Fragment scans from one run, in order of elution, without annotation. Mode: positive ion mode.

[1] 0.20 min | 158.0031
125.0027 999
106.9920 793
97.0077 445
78.9973 165
98.9755 55
130.0082 53
148.0185 46
134.9963 31
116.9861 30
158.0033 26
120.0236 22
84.9598 19
56.9651 14
143.0126 12

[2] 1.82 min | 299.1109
299.1101 999
281.1360 169
263.0921 142
197.0805 99
251.1256 98
99.0441 81
95.0495 73
263.1291 73
55.0185 68
290.6930 65
239.1257 62
83.0493 61
71.0498 56

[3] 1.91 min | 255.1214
255.1204 999
167.0704 154
95.0496 137
123.0800 114
99.0439 98
205.8885 73
149.0947 69
173.9574 64
159.0811 62
111.0808 60

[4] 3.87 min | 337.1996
337.1985 999
99.0442 185
93.0701 178
85.0650 150
81.0701 143
107.0855 143
111.0800 131
133.1013 129
151.1119 124
121.1012 124
123.0807 123
79.0547 122
319.1884 120
121.0646 118
109.0649 115
119.0858 111
125.0959 107
125.0601 104

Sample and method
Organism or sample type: Homo sapiens
Acquired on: Q Exactive
This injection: material: skin swab
Title: Pharm vs Control Skin study
Accession: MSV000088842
